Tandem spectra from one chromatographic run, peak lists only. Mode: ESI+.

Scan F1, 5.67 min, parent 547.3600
strong (>30%): 487.405 530.454 538.205
medium (5-30%): 475.332 486.792 488.388 529.430 538.958
weak (<5%): 459.413 491.192 497.591 503.386

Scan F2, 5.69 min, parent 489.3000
strong (>30%): 376.176 377.179
medium (5-30%): 320.115 321.117 375.170 433.243

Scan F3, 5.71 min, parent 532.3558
strong (>30%): 375.173 431.236 487.299
medium (5-30%): 532.348
weak (<5%): 319.110

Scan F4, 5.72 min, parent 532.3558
strong (>30%): 487.279
medium (5-30%): 431.183

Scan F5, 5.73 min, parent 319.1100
strong (>30%): 233.143 263.036 301.213
weak (<5%): 259.208 273.189 283.169

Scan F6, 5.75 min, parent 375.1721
strong (>30%): 263.047 319.110 375.173

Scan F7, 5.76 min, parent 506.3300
strong (>30%): 376.176 377.179 432.238 433.242 489.305
medium (5-30%): 133.086 177.113 240.937 263.034 281.735 319.220 488.953
weak (<5%): 292.304 384.201

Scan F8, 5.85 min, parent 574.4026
strong (>30%): 451.376 452.470 467.013 520.422 524.669 556.395 557.319 565.964
medium (5-30%): 400.937 497.460 503.288 514.304 539.434 555.601

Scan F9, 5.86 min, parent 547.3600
strong (>30%): 538.252
medium (5-30%): 475.146 487.294 529.377 530.415 538.930
weak (<5%): 488.347

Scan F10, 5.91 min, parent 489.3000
strong (>30%): 432.262 433.232 471.314 472.325
medium (5-30%): 376.335 377.268 431.238
weak (<5%): 375.231

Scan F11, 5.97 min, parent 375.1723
strong (>30%): 263.047 319.110 375.173

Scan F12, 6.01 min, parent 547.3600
strong (>30%): 487.196 529.435 530.437
medium (5-30%): 417.994 431.318 467.032 475.370 481.199 488.257 533.244 538.195 539.024 541.097
weak (<5%): 432.276

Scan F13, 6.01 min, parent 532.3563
strong (>30%): 487.289 515.339
medium (5-30%): 431.272

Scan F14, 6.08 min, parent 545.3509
strong (>30%): 485.163 489.268 518.876 527.643
medium (5-30%): 207.139 255.241 274.110 313.189 445.269 473.045 483.344 487.166 528.485 533.377

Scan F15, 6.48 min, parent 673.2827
strong (>30%): 561.158 617.220
medium (5-30%): 198.993 331.087 387.150 505.095 673.284

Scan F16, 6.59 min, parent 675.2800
strong (>30%): 563.156 619.219
medium (5-30%): 200.990 333.084 389.147 507.093 562.162 618.224 675.282
weak (<5%): 388.153 506.099 561.158

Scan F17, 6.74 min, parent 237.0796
strong (>30%): 219.084
medium (5-30%): 104.113 152.148 177.168 179.153 181.223 191.214 195.177 201.230 209.181 220.205
weak (<5%): 109.129 153.088 205.161

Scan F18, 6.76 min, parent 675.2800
strong (>30%): 563.156 619.219
medium (5-30%): 200.990 333.084 389.147 507.093 562.162 618.224 675.283
weak (<5%): 388.153 506.100 561.159

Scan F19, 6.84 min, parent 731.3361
strong (>30%): 561.160 617.221 673.284
medium (5-30%): 128.951 387.150 407.789 474.283 647.566 675.139

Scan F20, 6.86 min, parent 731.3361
strong (>30%): 673.280
medium (5-30%): 713.527 714.646
weak (<5%): 521.351 654.632 671.381 675.248 693.202

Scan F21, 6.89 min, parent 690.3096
strong (>30%): 613.376 672.551 673.494
medium (5-30%): 505.299 506.214 553.424 557.290 583.380 591.038 630.427 647.514 655.437 671.652 681.637

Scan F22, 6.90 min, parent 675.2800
strong (>30%): 563.156 619.219
medium (5-30%): 200.990 333.084 389.147 507.093 562.162 618.224 675.282
weak (<5%): 388.153 506.100 561.158

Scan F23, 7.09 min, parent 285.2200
strong (>30%): 229.178 243.191 253.264 257.240 267.192
medium (5-30%): 135.094 159.090 161.121 187.159 201.137 215.174 225.169 227.158 271.226

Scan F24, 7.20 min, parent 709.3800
strong (>30%): 184.073 597.114 653.182 665.659
medium (5-30%): 115.963 142.038 227.143 328.174 593.057 593.342 665.369

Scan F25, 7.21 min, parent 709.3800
strong (>30%): 709.383
medium (5-30%): 649.414 651.393 653.202 691.439 692.523
weak (<5%): 481.182 648.267 665.086 665.759 670.855 673.392 679.480 690.474

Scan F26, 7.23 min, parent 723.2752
strong (>30%): 367.064 437.142
medium (5-30%): 189.032 245.094 311.001 381.079 423.126 611.150 667.213
weak (<5%): 248.985 723.276

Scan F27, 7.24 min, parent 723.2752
strong (>30%): 667.254
medium (5-30%): 367.058 423.126 437.151
weak (<5%): 611.152 705.468

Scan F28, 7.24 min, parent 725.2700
strong (>30%): 312.998 369.061 439.139
medium (5-30%): 189.032 245.094 311.001 367.064 368.067 383.077 437.142 438.146 613.149 669.212 725.274

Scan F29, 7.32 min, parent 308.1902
strong (>30%): 176.083 267.134 290.249
medium (5-30%): 129.041 168.140 171.034 218.122 272.199 285.156 291.197
weak (<5%): 102.128 289.229

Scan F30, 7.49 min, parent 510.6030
strong (>30%): 163.117 164.123 191.090 192.096 193.102 210.129
medium (5-30%): 133.084 162.111
weak (<5%): 134.091 209.123 211.134

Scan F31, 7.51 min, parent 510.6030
strong (>30%): 192.080 210.103 491.555 492.578
medium (5-30%): 163.097 191.086 193.052 209.165 211.087 493.407
weak (<5%): 162.185 164.170

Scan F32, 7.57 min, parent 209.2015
strong (>30%): 149.123 167.147 182.204 191.148
medium (5-30%): 121.086 135.157 139.173 151.159 153.179 181.232 192.089
weak (<5%): 124.075 163.161 173.175

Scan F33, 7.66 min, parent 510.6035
strong (>30%): 163.117 164.123 191.090 192.096 193.102 210.129
medium (5-30%): 162.111
weak (<5%): 133.084 134.091 209.123

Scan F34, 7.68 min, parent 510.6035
strong (>30%): 192.059 210.089
medium (5-30%): 163.111 191.061 193.073 211.045 493.404
weak (<5%): 162.053 164.120 490.672

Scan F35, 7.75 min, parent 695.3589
strong (>30%): 637.443 686.626
medium (5-30%): 652.554 656.914 659.170 676.863 677.561 687.283 687.948
weak (<5%): 621.523 635.583 638.360 639.358 667.782

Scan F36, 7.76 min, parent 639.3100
strong (>30%): 583.250
medium (5-30%): 393.087 394.091 395.093 526.185 527.188 582.248 639.314

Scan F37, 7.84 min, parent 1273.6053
strong (>30%): 525.180 581.244
medium (5-30%): 393.085 637.306
weak (<5%): 337.022 469.109

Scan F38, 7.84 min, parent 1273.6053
strong (>30%): 581.291 637.352
medium (5-30%): 525.233

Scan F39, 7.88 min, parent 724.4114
strong (>30%): 637.345 638.449 675.429 685.455 690.481 704.279 706.615 707.482
medium (5-30%): 283.319 331.153 423.055 425.134 678.452 693.116

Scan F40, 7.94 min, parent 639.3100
strong (>30%): 527.187 583.250
medium (5-30%): 337.025 338.028 393.087 394.091 395.092 471.124 526.185 582.248 639.314
weak (<5%): 339.029 470.121

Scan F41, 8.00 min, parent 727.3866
strong (>30%): 369.184 613.270 669.334
medium (5-30%): 313.121 557.208 614.276 670.339 727.385
weak (<5%): 370.187

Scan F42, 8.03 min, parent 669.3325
strong (>30%): 313.122 369.185 557.210 613.273 669.336
medium (5-30%): 181.027 245.095 283.111 370.188 558.213 614.277
weak (<5%): 189.032 314.126 501.147

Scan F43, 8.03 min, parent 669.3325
strong (>30%): 613.205 613.839
medium (5-30%): 369.965 557.882
weak (<5%): 557.094

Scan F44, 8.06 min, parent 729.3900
strong (>30%): 614.274 670.336 671.339
medium (5-30%): 369.184 370.186 558.211 613.270 615.276 669.334 729.399
weak (<5%): 324.701

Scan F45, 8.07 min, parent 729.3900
strong (>30%): 670.376
medium (5-30%): 669.463 671.351

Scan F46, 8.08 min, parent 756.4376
strong (>30%): 369.184 613.271 669.335
medium (5-30%): 169.959 249.015 267.731 331.053 350.797 368.029 418.932 469.101 488.919 557.208

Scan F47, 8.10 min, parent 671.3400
strong (>30%): 369.184 370.187 371.189 558.211 559.214 614.274 615.277 671.340
medium (5-30%): 181.027 283.110 313.121 314.124 557.208 613.269

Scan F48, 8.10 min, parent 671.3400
strong (>30%): 614.241
medium (5-30%): 615.102
weak (<5%): 369.275 370.243 558.312

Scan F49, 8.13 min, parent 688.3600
strong (>30%): 95.881 184.074 219.802 382.759 438.016 524.836
medium (5-30%): 382.365 418.450 486.750 545.256 563.984 568.466 590.390 628.066

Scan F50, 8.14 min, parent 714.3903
strong (>30%): 369.184 557.207 613.270 669.334
medium (5-30%): 181.026 283.110 313.121
weak (<5%): 245.094

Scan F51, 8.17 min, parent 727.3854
strong (>30%): 369.182 613.269 669.334
medium (5-30%): 216.950 226.927 247.129 264.270 280.014 304.722 333.882 433.236 458.922 471.274 557.208

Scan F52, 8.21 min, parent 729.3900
strong (>30%): 670.400 671.398
medium (5-30%): 669.431

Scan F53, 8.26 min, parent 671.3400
strong (>30%): 369.184 370.187 371.189 558.211 559.214 614.274 615.276 671.338
medium (5-30%): 181.026 284.113 313.121 314.124 315.126 557.209

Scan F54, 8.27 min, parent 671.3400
strong (>30%): 614.376 615.316
medium (5-30%): 559.220 613.396
weak (<5%): 370.200 558.255

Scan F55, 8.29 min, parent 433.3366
strong (>30%): 163.117 205.106 206.112 223.139
medium (5-30%): 133.109 162.111 191.112 204.100 372.310 373.316
weak (<5%): 136.106 163.095 164.101 192.096

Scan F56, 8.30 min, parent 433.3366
strong (>30%): 223.136 401.324
medium (5-30%): 205.119 206.128 372.331 373.343 400.372 414.373 415.418

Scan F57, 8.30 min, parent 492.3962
strong (>30%): 113.060 137.942 433.271
medium (5-30%): 130.976 183.893 208.249 255.810 290.939 290.950 443.155

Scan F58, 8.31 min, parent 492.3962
strong (>30%): 432.216 433.232 434.338 447.308 457.241 473.307 474.334 475.278 483.421
medium (5-30%): 431.405 435.305 448.328 456.129 484.283

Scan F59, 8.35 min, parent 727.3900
strong (>30%): 427.189 613.268 669.333 671.277
medium (5-30%): 133.086 239.032 369.183 371.126 557.204 615.212 727.389
weak (<5%): 323.314 362.218 419.469

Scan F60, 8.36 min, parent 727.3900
strong (>30%): 669.369
medium (5-30%): 427.130 671.311

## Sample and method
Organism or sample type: Homo sapiens
Instrument: LTQ Velos ETD
Clinical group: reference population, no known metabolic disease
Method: LC-MS/MS lipidomics, positive mode
Material: cerebrospinal fluid
Project: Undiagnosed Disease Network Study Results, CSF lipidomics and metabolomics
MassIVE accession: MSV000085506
